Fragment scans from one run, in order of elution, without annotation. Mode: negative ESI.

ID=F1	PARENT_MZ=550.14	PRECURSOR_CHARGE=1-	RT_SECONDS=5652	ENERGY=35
MZ, abundance [%]
201.93, 13
219.94, 59
253.78, 11
451.00, 8
454.26, 100
492.22, 7
494.64, 8
504.20, 15
505.42, 11
513.33, 15
514.31, 41
531.37, 7
532.42, 32
535.08, 8
END

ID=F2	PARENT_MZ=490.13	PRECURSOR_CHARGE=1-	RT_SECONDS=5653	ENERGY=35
MZ, abundance [%]
400.23, 2
410.47, 2
417.26, 2
432.51, 2
443.58, 2
444.37, 4
454.28, 100
471.07, 5
472.14, 6
END

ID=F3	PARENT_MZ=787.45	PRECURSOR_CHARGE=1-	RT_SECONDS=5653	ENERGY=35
MZ, abundance [%]
438.25, 5
441.36, 4
454.15, 8
456.25, 100
457.30, 22
548.00, 4
591.34, 5
699.36, 13
700.56, 27
749.59, 5
751.50, 23
759.84, 4
769.46, 13
783.57, 5
END

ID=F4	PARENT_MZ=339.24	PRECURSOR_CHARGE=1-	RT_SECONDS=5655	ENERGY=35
MZ, abundance [%]
183.06, 31
184.05, 3
197.00, 3
245.25, 3
271.24, 21
295.24, 8
311.47, 4
321.24, 100
322.06, 6
323.37, 15
339.43, 3
END

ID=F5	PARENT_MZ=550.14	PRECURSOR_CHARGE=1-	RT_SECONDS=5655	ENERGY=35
MZ, abundance [%]
201.87, 12
219.29, 17
219.92, 85
447.65, 9
454.18, 100
458.17, 11
505.71, 12
506.46, 12
513.08, 17
514.17, 41
521.30, 11
531.96, 47
533.12, 10
535.53, 9
END

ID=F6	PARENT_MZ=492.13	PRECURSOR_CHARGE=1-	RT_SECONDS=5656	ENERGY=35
MZ, abundance [%]
343.27, 4
431.27, 5
447.89, 8
448.72, 4
454.15, 53
455.30, 19
456.27, 100
457.18, 4
470.86, 3
471.82, 4
473.30, 5
473.99, 6
475.38, 21
477.07, 5
END

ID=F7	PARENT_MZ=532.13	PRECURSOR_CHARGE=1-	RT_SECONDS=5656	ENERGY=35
MZ, abundance [%]
232.06, 3
242.85, 11
243.92, 11
258.03, 5
270.86, 3
284.97, 12
313.08, 4
327.26, 4
436.27, 4
453.15, 4
488.24, 9
496.13, 100
497.29, 20
514.22, 37
END

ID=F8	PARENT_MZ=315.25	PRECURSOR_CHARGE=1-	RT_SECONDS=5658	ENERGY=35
MZ, abundance [%]
253.34, 15
271.27, 4
297.29, 100
299.10, 2
END

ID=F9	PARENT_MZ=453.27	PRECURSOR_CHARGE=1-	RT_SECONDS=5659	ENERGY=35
MZ, abundance [%]
200.95, 5
337.53, 2
407.40, 100
409.30, 2
415.09, 4
435.06, 11
435.95, 5
END

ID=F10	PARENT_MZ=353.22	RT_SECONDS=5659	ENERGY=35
MZ, abundance [%]
182.95, 3
259.37, 14
267.98, 3
277.45, 3
285.46, 3
291.52, 4
307.25, 2
309.27, 3
317.23, 4
325.42, 5
335.28, 100
336.19, 3
337.32, 26
END

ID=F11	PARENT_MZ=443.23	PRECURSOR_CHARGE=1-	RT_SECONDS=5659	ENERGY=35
MZ, abundance [%]
277.44, 11
293.74, 10
302.96, 10
339.36, 11
353.37, 34
375.18, 12
387.37, 100
388.60, 15
389.47, 29
398.35, 10
407.11, 31
423.68, 11
424.32, 15
425.29, 59
END

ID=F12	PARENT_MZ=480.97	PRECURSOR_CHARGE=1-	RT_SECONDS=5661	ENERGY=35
MZ, abundance [%]
168.91, 33
170.00, 3
219.00, 27
281.07, 100
282.15, 3
331.02, 85
419.52, 4
434.35, 8
436.29, 5
437.17, 6
444.18, 5
445.26, 5
462.51, 5
463.43, 9
END

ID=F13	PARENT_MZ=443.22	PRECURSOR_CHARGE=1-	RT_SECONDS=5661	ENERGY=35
MZ, abundance [%]
259.46, 13
339.17, 16
353.34, 21
355.40, 13
384.32, 18
387.47, 100
388.87, 27
397.16, 28
398.49, 14
399.37, 22
407.34, 18
415.63, 31
420.70, 17
424.96, 49
END

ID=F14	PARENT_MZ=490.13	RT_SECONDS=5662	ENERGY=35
MZ, abundance [%]
269.28, 2
428.12, 2
443.30, 4
444.11, 3
446.32, 4
454.28, 100
455.41, 3
471.43, 5
472.41, 6
490.13, 5
END

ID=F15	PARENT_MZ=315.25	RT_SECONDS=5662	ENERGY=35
MZ, abundance [%]
253.34, 22
257.04, 3
268.75, 5
271.17, 3
297.28, 100
300.96, 2
END

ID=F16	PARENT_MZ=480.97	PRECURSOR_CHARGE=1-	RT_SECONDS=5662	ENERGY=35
MZ, abundance [%]
168.99, 35
273.20, 22
280.94, 30
282.16, 18
322.02, 43
330.92, 30
332.05, 33
435.99, 34
437.61, 25
445.12, 32
446.10, 60
463.60, 100
464.52, 47
479.32, 19
END

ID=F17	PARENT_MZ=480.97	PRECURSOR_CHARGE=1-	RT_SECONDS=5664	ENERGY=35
MZ, abundance [%]
168.96, 46
219.11, 24
231.05, 6
281.13, 100
331.14, 49
332.00, 6
420.01, 4
434.74, 15
437.48, 6
444.30, 5
445.26, 4
449.45, 6
462.68, 13
463.40, 9
END

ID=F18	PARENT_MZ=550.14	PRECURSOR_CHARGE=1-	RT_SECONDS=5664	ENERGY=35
MZ, abundance [%]
201.85, 13
219.90, 73
454.24, 100
462.37, 3
477.93, 3
504.45, 3
505.26, 3
506.57, 4
514.24, 38
531.35, 4
532.27, 4
535.26, 4
536.08, 4
END

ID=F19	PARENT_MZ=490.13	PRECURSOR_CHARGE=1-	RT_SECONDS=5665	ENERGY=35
MZ, abundance [%]
443.06, 2
452.30, 4
454.25, 100
472.24, 2
END

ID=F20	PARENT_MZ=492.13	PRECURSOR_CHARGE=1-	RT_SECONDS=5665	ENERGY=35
MZ, abundance [%]
454.18, 49
455.23, 16
456.23, 100
457.20, 2
474.33, 4
END

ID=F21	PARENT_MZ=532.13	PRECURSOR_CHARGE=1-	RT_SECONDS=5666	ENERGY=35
MZ, abundance [%]
242.81, 11
243.85, 9
257.96, 11
284.94, 15
299.07, 6
436.20, 17
479.22, 5
481.30, 7
486.11, 5
495.62, 21
496.25, 100
497.31, 19
513.69, 8
514.38, 14
END

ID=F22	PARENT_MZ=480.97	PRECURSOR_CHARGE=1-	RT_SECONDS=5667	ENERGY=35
MZ, abundance [%]
168.99, 36
219.07, 27
231.04, 9
281.04, 100
282.03, 2
331.08, 62
377.45, 2
419.51, 6
434.10, 4
437.30, 6
444.31, 4
462.14, 4
463.16, 5
473.34, 4
END

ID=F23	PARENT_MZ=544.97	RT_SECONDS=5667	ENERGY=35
MZ, abundance [%]
481.13, 100
527.28, 4
END

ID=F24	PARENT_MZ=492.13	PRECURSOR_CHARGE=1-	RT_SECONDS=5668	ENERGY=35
MZ, abundance [%]
203.05, 3
309.22, 3
343.23, 5
345.41, 3
427.96, 3
433.45, 5
435.09, 5
446.25, 3
454.13, 41
455.58, 29
456.23, 100
473.32, 6
474.27, 18
475.27, 8
END

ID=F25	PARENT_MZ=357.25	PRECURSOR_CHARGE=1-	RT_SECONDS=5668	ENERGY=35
MZ, abundance [%]
187.03, 5
243.16, 5
257.35, 5
263.36, 4
271.11, 3
285.38, 4
295.31, 3
299.07, 7
311.30, 3
313.09, 5
315.31, 5
323.27, 8
339.27, 100
341.35, 14
END

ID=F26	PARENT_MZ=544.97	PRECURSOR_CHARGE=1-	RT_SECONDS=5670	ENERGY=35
MZ, abundance [%]
481.02, 100
END

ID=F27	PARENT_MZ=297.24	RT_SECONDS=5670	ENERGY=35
MZ, abundance [%]
181.16, 4
183.01, 26
183.96, 5
197.04, 5
197.92, 3
225.30, 11
239.21, 4
253.29, 100
259.97, 3
261.85, 16
269.39, 3
279.31, 46
279.97, 4
281.09, 6
END

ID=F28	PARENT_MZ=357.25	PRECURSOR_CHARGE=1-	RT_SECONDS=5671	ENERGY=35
MZ, abundance [%]
198.86, 2
201.15, 3
215.17, 5
243.01, 3
257.19, 4
271.24, 3
299.40, 4
313.23, 2
315.32, 4
321.36, 3
323.22, 3
325.32, 4
339.26, 100
341.26, 27
END

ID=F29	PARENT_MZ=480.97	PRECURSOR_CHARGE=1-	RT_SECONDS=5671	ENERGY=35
MZ, abundance [%]
168.85, 51
219.24, 24
281.10, 100
282.04, 14
319.29, 12
331.08, 54
332.09, 40
435.44, 25
437.57, 32
444.86, 13
446.16, 15
463.35, 70
464.37, 32
479.07, 14
END

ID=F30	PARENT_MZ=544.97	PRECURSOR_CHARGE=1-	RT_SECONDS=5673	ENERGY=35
MZ, abundance [%]
481.01, 100
526.32, 2
END

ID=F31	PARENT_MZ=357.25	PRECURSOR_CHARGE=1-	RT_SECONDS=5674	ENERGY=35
MZ, abundance [%]
185.12, 4
201.18, 5
229.19, 4
257.30, 5
263.28, 3
271.34, 4
285.29, 4
297.21, 4
299.28, 6
313.17, 4
315.28, 4
323.39, 9
339.30, 100
341.30, 27
END

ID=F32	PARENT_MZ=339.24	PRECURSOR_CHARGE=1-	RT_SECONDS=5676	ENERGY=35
MZ, abundance [%]
183.00, 40
184.13, 2
197.40, 2
245.33, 5
253.05, 2
271.17, 24
275.15, 2
285.30, 2
293.09, 4
295.29, 7
311.06, 4
321.25, 100
323.21, 20
339.23, 4
END

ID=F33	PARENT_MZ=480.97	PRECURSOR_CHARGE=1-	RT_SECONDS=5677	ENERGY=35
MZ, abundance [%]
168.95, 43
219.05, 22
231.02, 18
241.86, 15
281.09, 100
281.94, 21
330.96, 22
383.26, 17
420.92, 14
437.25, 34
439.46, 30
446.21, 19
463.40, 68
464.32, 48
END

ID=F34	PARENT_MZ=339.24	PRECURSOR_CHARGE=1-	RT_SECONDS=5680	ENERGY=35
MZ, abundance [%]
183.03, 35
184.02, 4
197.00, 2
225.21, 3
271.36, 17
294.83, 3
295.55, 5
303.31, 2
311.29, 8
321.23, 100
322.11, 7
323.35, 20
339.30, 4
END

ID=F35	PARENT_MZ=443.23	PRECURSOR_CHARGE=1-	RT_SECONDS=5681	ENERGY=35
MZ, abundance [%]
209.12, 15
277.29, 14
323.14, 12
335.08, 19
337.18, 35
339.12, 21
353.31, 43
369.31, 11
387.35, 100
388.91, 54
389.88, 23
407.33, 22
415.70, 19
425.51, 51
END

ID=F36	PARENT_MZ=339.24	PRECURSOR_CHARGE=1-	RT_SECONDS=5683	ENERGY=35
MZ, abundance [%]
155.13, 2
182.99, 24
184.02, 3
197.19, 4
198.05, 2
245.26, 4
271.31, 19
275.32, 3
295.12, 6
303.08, 5
311.31, 7
321.25, 100
322.12, 3
323.18, 19
END

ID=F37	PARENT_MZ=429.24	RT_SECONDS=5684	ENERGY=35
MZ, abundance [%]
173.36, 10
296.97, 10
323.36, 11
339.33, 33
341.30, 40
357.36, 11
368.03, 10
382.57, 9
385.20, 23
386.00, 14
393.03, 8
396.02, 11
411.11, 100
413.10, 52
END

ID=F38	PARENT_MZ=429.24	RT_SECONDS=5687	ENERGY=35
MZ, abundance [%]
323.42, 19
339.30, 64
341.28, 100
354.16, 29
357.51, 26
369.39, 26
375.50, 22
382.97, 25
385.02, 20
393.23, 25
401.59, 28
410.82, 40
411.46, 96
413.22, 43
END

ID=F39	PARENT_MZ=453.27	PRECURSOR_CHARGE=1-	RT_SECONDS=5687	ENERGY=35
MZ, abundance [%]
364.37, 3
366.98, 2
407.44, 100
409.53, 4
425.25, 2
434.60, 6
435.37, 13
END

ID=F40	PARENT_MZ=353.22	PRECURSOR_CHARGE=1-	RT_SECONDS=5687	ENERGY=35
MZ, abundance [%]
197.05, 4
259.17, 11
285.33, 3
291.40, 4
309.28, 3
317.02, 2
335.24, 100
336.24, 3
337.26, 25
END

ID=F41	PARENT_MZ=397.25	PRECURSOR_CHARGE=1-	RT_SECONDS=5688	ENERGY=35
MZ, abundance [%]
247.78, 8
251.33, 12
279.05, 12
325.47, 26
329.66, 20
335.22, 26
337.48, 12
339.38, 35
343.29, 58
353.28, 18
354.23, 8
361.57, 11
379.16, 100
380.11, 10
END

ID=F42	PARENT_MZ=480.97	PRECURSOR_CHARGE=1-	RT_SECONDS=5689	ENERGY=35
MZ, abundance [%]
169.06, 32
219.06, 33
231.08, 4
281.07, 100
281.96, 8
331.03, 60
332.03, 3
412.26, 4
434.21, 5
435.37, 3
437.39, 11
461.93, 3
463.02, 15
463.74, 4
END

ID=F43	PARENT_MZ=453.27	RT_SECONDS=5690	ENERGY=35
MZ, abundance [%]
200.96, 5
392.81, 3
407.33, 100
409.21, 3
435.23, 14
END

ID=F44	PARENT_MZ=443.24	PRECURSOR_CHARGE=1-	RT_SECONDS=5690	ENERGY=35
MZ, abundance [%]
178.93, 10
277.37, 8
313.18, 15
333.44, 8
337.41, 11
353.27, 23
355.32, 8
376.18, 8
387.41, 100
388.49, 22
389.32, 61
397.44, 7
399.49, 18
425.31, 41
END

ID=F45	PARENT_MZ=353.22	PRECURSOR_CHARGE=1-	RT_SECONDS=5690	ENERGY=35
MZ, abundance [%]
183.22, 3
241.39, 2
259.32, 13
265.01, 2
285.37, 6
295.10, 3
297.13, 3
309.38, 5
310.12, 3
311.42, 4
317.41, 4
335.34, 100
336.29, 3
337.20, 16
END

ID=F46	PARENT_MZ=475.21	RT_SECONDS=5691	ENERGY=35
MZ, abundance [%]
152.97, 14
337.47, 13
395.24, 13
413.47, 15
419.43, 24
421.26, 23
431.21, 23
432.06, 19
437.79, 17
439.23, 21
456.73, 14
457.49, 100
458.40, 25
459.27, 15
END

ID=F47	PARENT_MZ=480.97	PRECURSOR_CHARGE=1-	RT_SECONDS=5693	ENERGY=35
MZ, abundance [%]
168.96, 33
194.68, 2
219.05, 24
230.94, 12
280.99, 100
281.97, 4
331.09, 83
332.14, 5
366.93, 3
434.69, 7
437.48, 3
461.91, 3
463.17, 18
480.94, 3
END

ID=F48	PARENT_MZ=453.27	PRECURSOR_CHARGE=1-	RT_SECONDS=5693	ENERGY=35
MZ, abundance [%]
391.50, 2
394.68, 3
407.35, 100
409.27, 3
434.61, 5
435.64, 4
END

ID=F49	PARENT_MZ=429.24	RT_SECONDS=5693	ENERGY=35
MZ, abundance [%]
153.17, 27
216.95, 25
219.23, 20
327.11, 20
339.29, 75
341.47, 84
357.40, 36
383.39, 26
385.42, 57
386.33, 18
410.47, 34
411.13, 100
411.92, 37
413.01, 31
END

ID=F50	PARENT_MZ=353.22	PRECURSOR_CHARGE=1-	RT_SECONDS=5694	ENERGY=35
MZ, abundance [%]
258.75, 2
259.38, 16
285.26, 7
295.06, 3
307.16, 2
309.26, 9
317.18, 5
335.33, 100
336.24, 3
337.31, 20
END

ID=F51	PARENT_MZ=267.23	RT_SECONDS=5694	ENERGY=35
MZ, abundance [%]
211.05, 2
223.21, 7
237.17, 2
239.22, 8
249.34, 100
END

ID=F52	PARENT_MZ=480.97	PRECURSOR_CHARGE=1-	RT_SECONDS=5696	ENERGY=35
MZ, abundance [%]
168.98, 46
219.07, 25
231.08, 8
281.06, 100
282.24, 6
331.07, 66
435.47, 10
437.01, 7
445.51, 6
449.23, 6
462.18, 13
463.22, 10
466.17, 4
481.04, 8
END

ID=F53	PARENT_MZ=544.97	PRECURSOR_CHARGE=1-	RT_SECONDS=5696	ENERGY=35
MZ, abundance [%]
481.06, 100
527.37, 3
END

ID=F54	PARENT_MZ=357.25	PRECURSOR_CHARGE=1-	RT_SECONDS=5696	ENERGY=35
MZ, abundance [%]
173.05, 3
187.03, 4
229.19, 4
243.12, 4
263.24, 3
271.23, 6
285.21, 3
297.37, 3
299.28, 4
313.15, 3
315.44, 3
323.29, 4
339.27, 100
341.29, 23
END

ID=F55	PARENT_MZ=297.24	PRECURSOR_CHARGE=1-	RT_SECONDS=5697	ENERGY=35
MZ, abundance [%]
183.00, 29
184.05, 8
223.21, 3
225.29, 5
233.28, 3
237.25, 7
239.08, 4
251.25, 5
253.26, 100
254.29, 4
261.92, 14
279.19, 62
281.00, 22
281.94, 4
END

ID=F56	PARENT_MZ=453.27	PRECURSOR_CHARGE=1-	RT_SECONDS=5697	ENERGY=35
MZ, abundance [%]
200.96, 2
407.32, 100
408.39, 2
409.46, 4
435.20, 9
END

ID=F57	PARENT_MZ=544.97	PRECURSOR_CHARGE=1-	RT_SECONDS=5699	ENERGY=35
MZ, abundance [%]
481.04, 100
526.19, 2
527.51, 3
END

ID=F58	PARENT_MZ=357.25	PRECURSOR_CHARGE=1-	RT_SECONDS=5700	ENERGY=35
MZ, abundance [%]
199.06, 2
201.08, 2
243.25, 4
257.21, 2
263.25, 3
271.27, 3
285.26, 6
287.31, 3
297.36, 3
299.34, 8
313.15, 3
321.29, 2
339.37, 100
341.22, 19
END

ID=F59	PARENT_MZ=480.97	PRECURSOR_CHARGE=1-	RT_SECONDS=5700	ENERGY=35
MZ, abundance [%]
271.37, 24
281.17, 58
282.04, 36
331.08, 37
332.13, 41
435.34, 100
436.16, 29
437.33, 41
445.38, 28
449.29, 32
461.64, 21
463.32, 99
464.39, 38
465.25, 24
END

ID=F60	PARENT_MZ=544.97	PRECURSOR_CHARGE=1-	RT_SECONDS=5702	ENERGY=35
MZ, abundance [%]
481.10, 100
500.44, 3
526.13, 2
527.51, 3
END

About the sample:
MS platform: LTQ-FT (Thermo Fisher Scientific)
This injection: blank injection
Data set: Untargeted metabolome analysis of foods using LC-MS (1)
